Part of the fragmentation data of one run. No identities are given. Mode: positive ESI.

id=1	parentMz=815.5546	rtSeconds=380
mz | RA
157.122 | 7
175.131 | 10
181.786 | 8
186.135 | 8
233.179 | 9
239.097 | 12
255.189 | 8
305.873 | 8
337.095 | 11
447.293 | 12
563.378 | 8
567.365 | 7
589.423 | 7
615.709 | 11
617.411 | 7
735.521 | 9
768.033 | 8
795.549 | 9
811.625 | 11
813.594 | 13
813.696 | 8
815.557 | 100

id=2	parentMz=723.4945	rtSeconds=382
mz | RA
108.087 | 4
117.088 | 7
383.134 | 6
439.206 | 14
495.266 | 17
496.268 | 11
551.327 | 24
552.328 | 11
607.388 | 50
608.400 | 13
609.396 | 5
663.455 | 100
664.454 | 42
665.455 | 12
685.436 | 32
686.441 | 14
687.455 | 5

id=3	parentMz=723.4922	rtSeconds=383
mz | RA
383.142 | 6
439.202 | 13
495.267 | 26
551.330 | 22
552.333 | 11
607.389 | 43
608.394 | 17
663.453 | 100
664.459 | 42
665.466 | 13
685.436 | 35
686.439 | 11

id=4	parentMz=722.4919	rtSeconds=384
mz | RA
383.139 | 5
439.205 | 7
495.266 | 27
496.269 | 8
551.327 | 25
552.333 | 11
607.392 | 46
608.394 | 19
663.454 | 100
664.457 | 47
665.459 | 13
685.436 | 19
686.438 | 8

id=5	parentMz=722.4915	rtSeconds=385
mz | RA
383.143 | 5
439.201 | 6
495.269 | 17
496.268 | 5
551.327 | 23
552.333 | 12
607.392 | 30
608.393 | 15
663.455 | 100
664.457 | 43
665.464 | 9
685.436 | 18
686.433 | 4

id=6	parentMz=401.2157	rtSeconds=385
mz | RA
95.004 | 8
107.083 | 8
173.133 | 7
184.004 | 7
223.105 | 12
262.050 | 12
278.084 | 16
289.174 | 10
297.105 | 7
299.184 | 7
312.199 | 8
352.678 | 100
353.177 | 66
353.677 | 46
360.005 | 10
367.996 | 11
378.004 | 7
389.711 | 7
390.219 | 8
391.211 | 7
395.969 | 9
399.309 | 21

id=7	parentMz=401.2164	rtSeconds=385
mz | RA
103.068 | 14
115.958 | 9
117.948 | 8
163.072 | 13
248.073 | 10
271.111 | 13
276.155 | 9
325.991 | 9
331.894 | 9
345.164 | 14
347.987 | 12
352.678 | 100
353.179 | 59
353.678 | 53
354.178 | 24
377.999 | 31
382.168 | 11
389.203 | 9
389.704 | 13
391.210 | 13
399.236 | 9
399.305 | 22

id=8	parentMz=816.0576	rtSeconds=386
mz | RA
81.025 | 8
87.036 | 5
117.094 | 5
157.123 | 5
175.133 | 6
215.143 | 4
221.083 | 5
239.096 | 5
267.180 | 4
273.186 | 9
355.063 | 6
365.131 | 4
389.230 | 5
400.253 | 6
447.286 | 5
503.099 | 5
685.442 | 6
813.079 | 6
813.532 | 4
813.645 | 14
814.550 | 14
816.065 | 100

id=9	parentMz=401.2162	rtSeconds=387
mz | RA
117.957 | 8
119.972 | 9
163.073 | 18
240.040 | 7
262.055 | 13
267.156 | 7
271.110 | 11
275.992 | 7
278.079 | 16
337.987 | 10
352.679 | 100
353.181 | 47
353.678 | 22
355.690 | 9
357.997 | 9
359.986 | 8
367.978 | 8
380.802 | 8
382.230 | 7
389.711 | 14
391.207 | 7
399.309 | 38

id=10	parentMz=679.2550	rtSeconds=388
mz | RA
117.090 | 4
157.100 | 5
215.143 | 5
244.170 | 4
248.163 | 7
337.108 | 53
338.098 | 6
365.137 | 100
366.142 | 32
389.249 | 5
409.262 | 7
409.766 | 5
438.293 | 5
467.308 | 8
607.393 | 4
663.453 | 5
677.471 | 5

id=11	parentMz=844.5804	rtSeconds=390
mz | RA
115.071 | 8
117.084 | 22
157.119 | 9
166.122 | 9
233.174 | 6
273.171 | 8
365.131 | 6
447.291 | 7
451.034 | 6
475.829 | 7
484.314 | 8
737.497 | 7
840.863 | 7
841.010 | 7
841.092 | 6
841.602 | 15
841.913 | 8
842.206 | 7
842.247 | 8
842.602 | 22
842.921 | 10
844.578 | 100

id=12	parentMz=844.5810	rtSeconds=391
mz | RA
99.043 | 4
113.056 | 4
137.101 | 4
159.065 | 4
177.093 | 4
215.150 | 4
302.197 | 5
307.273 | 3
359.987 | 4
365.140 | 5
485.760 | 4
505.337 | 7
597.393 | 3
680.463 | 4
797.202 | 4
841.626 | 5
841.906 | 14
842.243 | 20
842.503 | 4
842.583 | 6
842.639 | 5
844.577 | 100

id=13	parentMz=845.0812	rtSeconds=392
mz | RA
99.076 | 5
175.136 | 5
199.139 | 3
203.005 | 3
244.165 | 3
273.190 | 10
299.208 | 3
345.268 | 3
365.131 | 4
455.750 | 3
563.374 | 4
563.410 | 4
679.468 | 3
841.564 | 6
841.624 | 3
841.914 | 8
842.099 | 10
842.222 | 6
842.573 | 6
842.917 | 3
843.577 | 10
845.082 | 100

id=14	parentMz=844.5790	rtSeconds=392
mz | RA
87.040 | 4
244.167 | 5
251.047 | 2
264.187 | 2
273.193 | 3
302.206 | 2
331.233 | 3
424.131 | 2
445.276 | 2
447.304 | 4
505.332 | 3
737.499 | 3
796.711 | 2
823.500 | 2
835.780 | 2
841.579 | 4
841.923 | 5
842.099 | 5
842.232 | 5
842.589 | 8
842.918 | 5
844.581 | 100

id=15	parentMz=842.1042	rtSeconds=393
mz | RA
117.090 | 100
119.083 | 34
157.121 | 47
175.132 | 63
180.108 | 47
215.169 | 59
233.176 | 40
260.138 | 39
285.069 | 31
300.061 | 33
313.186 | 40
314.208 | 34
359.155 | 29
371.244 | 28
387.240 | 33
447.299 | 32
467.826 | 30
524.504 | 31
586.671 | 29
779.398 | 31
839.661 | 90
842.101 | 55

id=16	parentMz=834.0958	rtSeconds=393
mz | RA
87.039 | 34
99.076 | 32
101.092 | 41
115.073 | 33
117.088 | 40
157.122 | 34
175.133 | 74
186.121 | 100
215.143 | 47
233.172 | 44
244.167 | 54
273.182 | 45
302.211 | 77
331.230 | 73
445.280 | 36
447.304 | 57
505.336 | 51
563.380 | 79
679.467 | 32
795.540 | 39
830.058 | 65
830.555 | 33

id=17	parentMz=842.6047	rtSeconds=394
mz | RA
81.067 | 28
111.016 | 25
117.087 | 100
186.117 | 20
244.169 | 22
438.288 | 27
445.324 | 20
453.673 | 20
590.098 | 22
622.416 | 24
641.440 | 26
660.920 | 21
677.440 | 24
687.473 | 21
777.409 | 26
835.225 | 36
835.336 | 29
838.479 | 29
839.651 | 60
840.170 | 21
840.656 | 24
842.595 | 49

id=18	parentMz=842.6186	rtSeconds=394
mz | RA
137.102 | 20
163.080 | 18
175.132 | 39
186.110 | 18
233.171 | 71
244.154 | 19
273.187 | 16
337.101 | 25
365.150 | 16
389.772 | 19
495.090 | 21
506.345 | 18
563.380 | 39
612.891 | 20
698.128 | 24
795.537 | 39
801.856 | 18
834.614 | 18
839.122 | 22
839.662 | 100
839.734 | 20
840.657 | 37

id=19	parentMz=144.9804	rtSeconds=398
mz | RA
86.056 | 4
121.963 | 100
123.962 | 5
131.958 | 26
144.977 | 23

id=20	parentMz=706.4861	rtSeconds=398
mz | RA
175.129 | 8
365.136 | 100
366.141 | 21
698.162 | 4
703.438 | 4
706.481 | 25

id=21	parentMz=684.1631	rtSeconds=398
mz | RA
115.072 | 22
117.087 | 100
137.104 | 51
166.126 | 41
175.129 | 81
195.804 | 18
196.188 | 25
233.175 | 72
293.041 | 17
337.109 | 40
338.106 | 28
365.132 | 48
366.138 | 73
367.141 | 32
426.316 | 17
537.490 | 17
660.507 | 17
680.539 | 25
681.459 | 15
681.571 | 17
682.544 | 15
682.574 | 16

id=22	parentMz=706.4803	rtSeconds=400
mz | RA
365.137 | 100
366.136 | 11
706.480 | 35

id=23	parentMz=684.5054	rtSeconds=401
mz | RA
99.074 | 17
101.092 | 16
108.082 | 48
115.073 | 11
117.087 | 100
157.119 | 31
166.124 | 18
173.114 | 24
175.132 | 53
176.130 | 13
204.152 | 13
233.173 | 37
234.183 | 12
291.216 | 14
337.099 | 14
338.113 | 14
339.117 | 12
365.137 | 10
366.139 | 35
367.139 | 30
371.101 | 10
682.648 | 10

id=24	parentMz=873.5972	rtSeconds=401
mz | RA
81.025 | 5
81.067 | 6
87.039 | 5
117.098 | 4
149.126 | 6
217.102 | 6
224.060 | 4
255.153 | 8
257.088 | 5
258.037 | 5
349.200 | 4
407.808 | 4
415.032 | 4
505.343 | 8
593.397 | 5
621.413 | 8
738.495 | 6
870.112 | 4
870.629 | 5
871.139 | 9
871.683 | 5
873.600 | 100

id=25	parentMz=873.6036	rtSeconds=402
mz | RA
133.083 | 3
138.108 | 3
153.075 | 3
235.003 | 3
244.170 | 3
271.163 | 2
287.688 | 3
331.730 | 4
360.259 | 3
418.277 | 2
447.298 | 3
559.389 | 3
563.383 | 3
631.421 | 3
635.365 | 3
680.471 | 4
822.543 | 3
840.138 | 4
853.587 | 3
871.125 | 7
871.637 | 13
873.599 | 100

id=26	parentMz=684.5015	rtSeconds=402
mz | RA
98.065 | 23
99.075 | 76
108.083 | 43
115.066 | 24
117.088 | 97
146.116 | 28
157.121 | 36
166.128 | 87
175.133 | 99
233.172 | 79
291.226 | 45
337.110 | 36
338.118 | 40
365.149 | 25
366.142 | 64
367.143 | 100
367.271 | 28
386.947 | 25
552.322 | 26
635.010 | 23
664.668 | 41
681.555 | 63

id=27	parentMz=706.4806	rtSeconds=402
mz | RA
99.075 | 5
108.080 | 5
115.071 | 9
175.131 | 4
193.796 | 5
363.941 | 6
365.136 | 100
366.139 | 13
464.064 | 4
706.485 | 38

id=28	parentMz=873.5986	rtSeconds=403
mz | RA
87.039 | 2
123.041 | 3
137.104 | 2
158.126 | 2
186.126 | 2
212.132 | 2
261.131 | 2
337.101 | 2
352.684 | 2
408.772 | 3
427.307 | 2
430.287 | 2
437.741 | 2
510.236 | 2
526.276 | 2
621.431 | 2
869.798 | 2
870.677 | 3
871.099 | 3
871.145 | 3
871.619 | 6
873.601 | 100

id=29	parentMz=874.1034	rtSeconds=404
mz | RA
117.089 | 2
175.128 | 7
207.013 | 3
217.104 | 3
244.167 | 2
273.195 | 3
297.142 | 2
344.903 | 2
381.803 | 2
426.230 | 2
447.290 | 3
505.335 | 2
600.878 | 2
621.406 | 3
712.502 | 2
853.038 | 2
865.636 | 2
871.122 | 13
871.618 | 10
872.114 | 5
872.597 | 22
874.103 | 100

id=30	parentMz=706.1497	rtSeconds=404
mz | RA
233.173 | 6
365.135 | 100
366.139 | 19
703.446 | 4
706.150 | 28

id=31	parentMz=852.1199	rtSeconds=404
mz | RA
99.076 | 25
101.092 | 27
108.082 | 48
115.073 | 22
117.088 | 45
118.090 | 23
135.097 | 12
137.100 | 24
168.075 | 11
175.133 | 100
204.152 | 13
231.162 | 20
233.174 | 82
234.180 | 14
291.215 | 26
320.235 | 25
320.739 | 12
355.079 | 12
371.104 | 17
425.315 | 17
496.332 | 13
543.888 | 11

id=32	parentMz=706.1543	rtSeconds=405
mz | RA
87.041 | 6
99.078 | 5
101.092 | 6
117.085 | 9
175.095 | 4
233.172 | 5
234.169 | 5
244.160 | 6
261.136 | 6
351.225 | 6
365.136 | 100
366.139 | 13
367.140 | 6
367.162 | 10
386.731 | 5
409.267 | 4
409.773 | 5
624.042 | 5
643.489 | 4
702.994 | 4
704.497 | 7
706.147 | 75

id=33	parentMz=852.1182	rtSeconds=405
mz | RA
87.037 | 11
99.077 | 26
101.091 | 33
108.082 | 34
115.071 | 33
117.088 | 82
137.106 | 28
157.122 | 16
166.124 | 19
175.130 | 50
195.148 | 38
204.152 | 29
233.173 | 100
262.197 | 49
289.208 | 13
291.216 | 23
309.225 | 13
320.231 | 12
367.270 | 14
425.308 | 21
483.350 | 19
848.254 | 11

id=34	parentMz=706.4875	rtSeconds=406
mz | RA
101.089 | 4
115.074 | 4
117.084 | 7
195.112 | 4
204.088 | 5
233.176 | 10
267.179 | 8
283.258 | 12
365.135 | 100
366.142 | 23
409.272 | 4
429.310 | 6
444.264 | 5
550.526 | 4
671.455 | 4
706.486 | 78

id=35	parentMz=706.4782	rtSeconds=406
mz | RA
99.078 | 6
108.081 | 5
117.088 | 13
140.982 | 5
157.119 | 9
244.173 | 7
262.190 | 5
283.268 | 16
325.216 | 5
328.188 | 6
337.121 | 5
351.147 | 5
351.237 | 6
365.138 | 100
366.144 | 23
367.137 | 5
369.253 | 7
447.287 | 5
502.809 | 5
563.376 | 5
599.437 | 5
706.482 | 89

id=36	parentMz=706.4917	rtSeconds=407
mz | RA
101.093 | 5
117.086 | 15
157.121 | 7
175.131 | 12
204.153 | 6
247.054 | 6
262.131 | 5
267.177 | 8
283.259 | 6
291.212 | 9
365.137 | 100
366.138 | 41
387.232 | 5
496.837 | 5
621.429 | 7
706.481 | 83

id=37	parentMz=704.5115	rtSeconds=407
mz | RA
99.077 | 7
131.061 | 7
157.115 | 7
175.132 | 22
193.771 | 7
233.178 | 12
244.166 | 8
247.831 | 8
252.812 | 7
257.191 | 7
273.186 | 9
283.266 | 14
291.158 | 7
329.183 | 13
344.899 | 10
365.136 | 100
366.139 | 27
563.371 | 7
612.923 | 7
701.336 | 9
701.557 | 7
701.583 | 7

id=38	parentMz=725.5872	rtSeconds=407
mz | RA
117.088 | 7
170.971 | 6
233.111 | 7
287.025 | 6
321.177 | 7
353.160 | 8
395.245 | 7
397.222 | 6
421.034 | 7
439.188 | 6
530.225 | 8
551.330 | 23
552.327 | 9
607.393 | 30
608.392 | 11
663.447 | 53
664.444 | 26
685.435 | 15
722.519 | 7
723.554 | 8
723.597 | 9
725.589 | 100

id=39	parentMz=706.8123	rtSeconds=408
mz | RA
99.076 | 8
117.090 | 11
157.118 | 6
166.129 | 7
175.130 | 11
227.202 | 8
233.803 | 4
283.262 | 6
286.867 | 5
291.205 | 5
331.207 | 8
365.136 | 100
366.139 | 20
496.827 | 5
705.169 | 7
706.819 | 56

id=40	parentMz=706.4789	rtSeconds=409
mz | RA
81.027 | 4
99.077 | 7
117.090 | 7
227.201 | 7
283.263 | 7
291.218 | 4
305.866 | 4
329.181 | 5
337.107 | 5
365.136 | 100
366.139 | 23
367.146 | 6
447.295 | 5
467.310 | 4
525.362 | 5
661.956 | 4
663.078 | 4
703.352 | 5
703.525 | 5
704.494 | 7
706.483 | 67

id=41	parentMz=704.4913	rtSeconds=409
mz | RA
115.074 | 7
117.090 | 10
137.093 | 5
175.009 | 5
175.128 | 11
204.151 | 6
213.117 | 13
247.824 | 5
283.264 | 17
291.221 | 6
305.875 | 7
337.106 | 7
342.223 | 8
365.139 | 100
366.141 | 20
367.146 | 9
407.030 | 5
409.784 | 5
496.318 | 7
502.946 | 6
623.999 | 7
700.929 | 6

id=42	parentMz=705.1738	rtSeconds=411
mz | RA
157.104 | 16
194.105 | 9
203.094 | 8
211.129 | 9
227.202 | 20
233.172 | 10
243.111 | 10
252.146 | 9
283.271 | 8
290.145 | 10
302.737 | 10
303.149 | 9
325.889 | 8
365.137 | 100
366.144 | 48
407.300 | 11
409.270 | 8
438.290 | 11
438.768 | 9
447.299 | 11
525.343 | 8
649.250 | 9

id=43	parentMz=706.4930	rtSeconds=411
mz | RA
99.077 | 7
175.132 | 8
186.120 | 6
233.174 | 7
283.269 | 12
358.722 | 5
365.135 | 100
366.140 | 26
389.257 | 5
429.094 | 5
622.421 | 4
704.837 | 6
706.483 | 79

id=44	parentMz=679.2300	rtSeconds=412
mz | RA
117.086 | 5
175.130 | 7
337.103 | 51
338.108 | 10
365.136 | 100
366.140 | 18

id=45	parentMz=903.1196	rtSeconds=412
mz | RA
186.132 | 10
263.205 | 6
321.054 | 5
385.116 | 6
394.303 | 7
439.414 | 7
492.352 | 8
551.385 | 9
563.496 | 7
568.079 | 5
657.436 | 5
679.464 | 7
772.023 | 5
783.003 | 5
798.057 | 9
835.567 | 6
899.667 | 15
900.155 | 7
900.594 | 7
900.646 | 6
901.145 | 16
903.126 | 100

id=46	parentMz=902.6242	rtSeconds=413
mz | RA
115.074 | 9
169.156 | 5
215.143 | 5
233.171 | 8
273.013 | 6
273.182 | 9
298.011 | 5
337.118 | 5
491.326 | 5
523.474 | 5
524.373 | 5
545.500 | 6
622.033 | 6
679.460 | 6
713.379 | 5
794.847 | 6
899.156 | 5
899.983 | 5
900.141 | 8
900.309 | 6
900.653 | 8
902.621 | 100

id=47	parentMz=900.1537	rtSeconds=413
mz | RA
93.065 | 39
139.070 | 42
157.123 | 43
186.121 | 49
195.152 | 54
209.009 | 67
214.137 | 48
227.201 | 45
263.130 | 42
311.201 | 43
337.107 | 37
356.213 | 51
360.745 | 45
369.358 | 40
468.184 | 45
498.352 | 40
556.120 | 42
713.342 | 46
737.517 | 63
865.505 | 48
878.567 | 43
900.144 | 100

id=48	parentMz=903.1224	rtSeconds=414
mz | RA
115.071 | 4
117.087 | 3
139.071 | 3
189.054 | 3
206.140 | 4
207.007 | 4
285.029 | 3
300.106 | 3
332.721 | 3
390.269 | 3
534.370 | 5
679.471 | 3
691.356 | 3
731.397 | 3
822.591 | 4
898.222 | 3
899.669 | 4
900.156 | 9
900.655 | 6
901.174 | 7
901.622 | 11
903.123 | 100

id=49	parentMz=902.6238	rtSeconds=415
mz | RA
186.119 | 2
217.183 | 3
321.165 | 2
331.742 | 2
392.054 | 3
477.342 | 2
505.326 | 2
523.472 | 2
564.334 | 2
595.306 | 3
606.390 | 2
647.414 | 2
763.513 | 3
795.540 | 3
824.032 | 2
885.774 | 3
896.819 | 2
899.670 | 3
900.139 | 4
900.644 | 6
900.971 | 2
902.621 | 100

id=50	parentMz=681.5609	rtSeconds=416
mz | RA
108.081 | 7
117.085 | 7
175.130 | 12
337.105 | 48
338.108 | 11
365.136 | 100
366.141 | 23
367.143 | 5
681.563 | 14

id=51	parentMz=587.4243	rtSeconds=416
mz | RA
85.094 | 15
87.034 | 19
99.074 | 19
108.083 | 58
117.088 | 49
137.106 | 36
163.038 | 14
165.055 | 20
166.126 | 26
175.132 | 32
181.029 | 27
233.174 | 16
365.137 | 19
393.297 | 16
407.313 | 18
415.278 | 14
415.709 | 14
465.339 | 16
475.992 | 19
557.072 | 15
558.019 | 100
585.485 | 14

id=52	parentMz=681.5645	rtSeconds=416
mz | RA
108.080 | 7
115.070 | 5
117.088 | 11
137.104 | 6
175.132 | 7
337.106 | 65
338.109 | 10
365.138 | 100
366.137 | 21
681.568 | 23

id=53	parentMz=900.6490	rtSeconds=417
mz | RA
177.092 | 39
195.094 | 54
233.171 | 48
244.163 | 49
273.176 | 52
311.728 | 43
331.236 | 48
371.255 | 62
453.203 | 46
505.323 | 100
589.498 | 43
619.430 | 54
665.861 | 46
730.387 | 44
772.753 | 41
839.790 | 43
866.745 | 56
889.507 | 54
892.129 | 41
895.951 | 41
898.170 | 72
898.701 | 90

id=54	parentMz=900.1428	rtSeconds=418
mz | RA
108.084 | 44
117.088 | 43
157.099 | 35
215.150 | 40
229.106 | 36
329.199 | 47
337.100 | 47
347.261 | 36
357.066 | 32
407.300 | 32
409.254 | 35
549.479 | 38
589.432 | 32
621.412 | 51
622.414 | 43
679.479 | 46
734.978 | 35
795.532 | 36
815.875 | 35
842.049 | 33
897.624 | 49
900.147 | 100

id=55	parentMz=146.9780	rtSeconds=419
mz | RA
123.962 | 100
133.957 | 17
134.953 | 4
138.956 | 4
146.976 | 31

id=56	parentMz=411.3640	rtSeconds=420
mz | RA
106.034 | 3
113.059 | 4
115.963 | 4
133.974 | 3
138.050 | 3
161.137 | 3
167.104 | 5
197.085 | 4
197.132 | 3
217.200 | 4
232.934 | 4
257.190 | 3
275.267 | 7
281.248 | 4
285.024 | 3
356.771 | 4
376.788 | 5
380.285 | 4
388.790 | 6
389.003 | 4
389.293 | 7
411.363 | 100

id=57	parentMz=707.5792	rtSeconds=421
mz | RA
142.082 | 5
166.126 | 8
175.132 | 6
233.171 | 6
355.219 | 5
365.137 | 100
366.143 | 35
484.330 | 4
705.480 | 4
705.513 | 5
707.577 | 20

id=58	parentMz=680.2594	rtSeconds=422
mz | RA
337.105 | 44
338.111 | 11
365.135 | 100
366.136 | 17
367.141 | 9

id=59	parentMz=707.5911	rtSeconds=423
mz | RA
99.077 | 8
157.104 | 5
365.136 | 100
366.140 | 13
367.151 | 5
411.369 | 5
705.572 | 5
707.582 | 34

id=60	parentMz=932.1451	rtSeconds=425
mz | RA
155.101 | 6
175.128 | 6
214.051 | 7
233.171 | 7
248.007 | 6
250.860 | 6
302.067 | 7
466.942 | 7
477.194 | 6
537.799 | 7
539.883 | 6
555.896 | 6
604.179 | 7
691.404 | 6
764.195 | 6
914.614 | 7
929.172 | 10
929.231 | 6
929.666 | 17
930.230 | 11
930.645 | 21
932.140 | 100

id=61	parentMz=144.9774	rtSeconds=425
mz | RA
121.962 | 100
131.959 | 10
144.977 | 27

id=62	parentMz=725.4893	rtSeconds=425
mz | RA
99.079 | 18
115.073 | 12
166.122 | 11
175.127 | 14
277.228 | 13
291.153 | 11
328.168 | 10
407.298 | 10
474.283 | 11
495.270 | 13
522.410 | 11
551.323 | 29
607.387 | 20
607.421 | 13
608.376 | 10
608.407 | 13
663.451 | 100
663.522 | 13
664.452 | 23
685.429 | 42
723.581 | 14
725.497 | 38

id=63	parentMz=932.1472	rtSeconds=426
mz | RA
99.081 | 6
117.087 | 9
137.094 | 6
202.062 | 5
207.140 | 5
265.001 | 6
328.115 | 6
415.029 | 6
447.292 | 5
463.262 | 5
529.286 | 5
548.819 | 5
693.566 | 5
733.874 | 5
852.106 | 6
853.597 | 7
871.905 | 5
929.167 | 6
929.678 | 15
930.156 | 6
930.639 | 29
932.140 | 100

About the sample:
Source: Homo sapiens
Mass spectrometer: maXis
Material: skin
Clinical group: healthy
Study: DrugMetabolism
Keywords: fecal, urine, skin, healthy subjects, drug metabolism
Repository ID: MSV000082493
